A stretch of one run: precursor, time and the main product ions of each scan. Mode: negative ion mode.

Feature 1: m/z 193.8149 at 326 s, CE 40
160.8413 <1.000>, 158.8457 <0.101>, 61.9873 <0.062>, 193.8154 <0.041>

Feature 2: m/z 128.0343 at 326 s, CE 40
128.0340 <1.000>, 57.1440 <0.139>, 90.4051 <0.135>, 110.2794 <0.129>

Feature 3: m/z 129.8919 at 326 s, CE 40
129.8915 <1.000>, 102.9875 <0.178>

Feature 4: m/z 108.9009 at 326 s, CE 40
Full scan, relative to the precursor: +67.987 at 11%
108.9004 <1.000>, 81.4109 <0.544>, 64.2776 <0.484>, 80.1574 <0.470>

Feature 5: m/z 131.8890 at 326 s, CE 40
131.8889 <1.000>, 115.9195 <0.099>, 74.8983 <0.055>

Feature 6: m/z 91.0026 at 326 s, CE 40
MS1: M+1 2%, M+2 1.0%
51.5210 <1.000>, 54.2672 <0.890>

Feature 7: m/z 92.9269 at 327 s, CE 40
92.9270 <1.000>

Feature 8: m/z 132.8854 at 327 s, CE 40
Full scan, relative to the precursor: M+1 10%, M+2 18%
132.8853 <1.000>, 99.9237 <0.025>, 115.9198 <0.022>, 107.0358 <0.019>, 101.9038 <0.014>

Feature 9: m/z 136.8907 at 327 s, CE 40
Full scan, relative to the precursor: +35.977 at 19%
110.9249 <1.000>, 94.9299 <0.234>, 136.8912 <0.211>, 61.9870 <0.039>

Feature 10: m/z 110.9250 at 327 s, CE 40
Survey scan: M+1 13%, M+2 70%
110.9249 <1.000>, 51.9034 <0.051>, 58.0471 <0.047>

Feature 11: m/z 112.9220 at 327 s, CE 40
112.9220 <1.000>, 102.9872 <0.119>, 70.7623 <0.076>

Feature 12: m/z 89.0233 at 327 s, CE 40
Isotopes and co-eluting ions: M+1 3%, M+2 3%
89.0233 <1.000>, 71.0130 <0.028>, 87.0076 <0.018>, 80.1498 <0.012>

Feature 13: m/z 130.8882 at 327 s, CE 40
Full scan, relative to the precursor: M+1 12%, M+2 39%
130.8883 <1.000>, 102.9875 <0.026>, 115.9186 <0.008>, 80.1134 <0.007>

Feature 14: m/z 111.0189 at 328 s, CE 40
111.0193 <1.000>, 89.6263 <0.137>

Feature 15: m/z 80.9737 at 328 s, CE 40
59.9319 <1.000>

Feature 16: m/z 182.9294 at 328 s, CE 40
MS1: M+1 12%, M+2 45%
61.9873 <1.000>, 182.9293 <0.557>

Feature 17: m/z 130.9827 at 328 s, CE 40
102.9874 <1.000>, 115.9193 <0.480>, 103.9881 <0.401>

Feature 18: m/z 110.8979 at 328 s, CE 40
110.8979 <1.000>, 51.9623 <0.784>

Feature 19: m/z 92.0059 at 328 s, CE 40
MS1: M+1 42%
51.9426 <1.000>

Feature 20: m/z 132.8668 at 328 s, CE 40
132.8663 <1.000>, 92.0239 <0.096>, 115.9196 <0.079>, 99.9246 <0.064>, 107.0343 <0.064>

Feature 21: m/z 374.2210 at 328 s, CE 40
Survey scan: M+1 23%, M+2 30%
374.2236 <1.000>, 243.2886 <0.729>

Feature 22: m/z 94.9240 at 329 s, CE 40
94.9238 <1.000>, 78.9580 <0.668>

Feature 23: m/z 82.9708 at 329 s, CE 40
65.5943 <1.000>, 65.9193 <0.896>, 58.0202 <0.876>

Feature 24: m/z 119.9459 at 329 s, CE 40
61.9873 <1.000>, 92.9589 <0.595>, 76.9641 <0.084>, 54.0344 <0.050>

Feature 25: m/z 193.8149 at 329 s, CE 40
160.8413 <1.000>, 158.8459 <0.095>, 61.9872 <0.060>, 193.8155 <0.041>

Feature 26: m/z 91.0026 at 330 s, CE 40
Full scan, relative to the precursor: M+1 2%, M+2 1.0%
80.0762 <1.000>, 52.0679 <0.996>, 80.0656 <0.929>, 52.0562 <0.746>, 83.8914 <0.729>

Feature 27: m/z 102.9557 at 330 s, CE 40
92.9594 <1.000>, 77.1082 <0.510>, 80.0694 <0.503>

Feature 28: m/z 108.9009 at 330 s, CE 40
108.9015 <1.000>, 103.2776 <0.717>, 80.1557 <0.579>, 51.1042 <0.494>

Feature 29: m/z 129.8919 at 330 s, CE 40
129.8917 <1.000>, 102.9874 <0.250>, 61.9872 <0.087>

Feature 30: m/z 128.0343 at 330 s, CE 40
128.0342 <1.000>, 61.9873 <0.158>

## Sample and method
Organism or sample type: Homo sapiens
MS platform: Thermo Q Exactive HF-X Orbitrap
Preparation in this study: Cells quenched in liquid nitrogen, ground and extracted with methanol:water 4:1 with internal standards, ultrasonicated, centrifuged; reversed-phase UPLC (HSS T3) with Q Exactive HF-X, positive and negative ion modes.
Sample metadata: method: negative ion mode; material: gastric cancer cells; strain: SNU-668 Erastin-resistant; genotype: non-targeting control shRNA; chromatography: Reversed phase; ACQUITY UPLC HSS T3 (100 x 2.1 mm, 1.8 µm)
Data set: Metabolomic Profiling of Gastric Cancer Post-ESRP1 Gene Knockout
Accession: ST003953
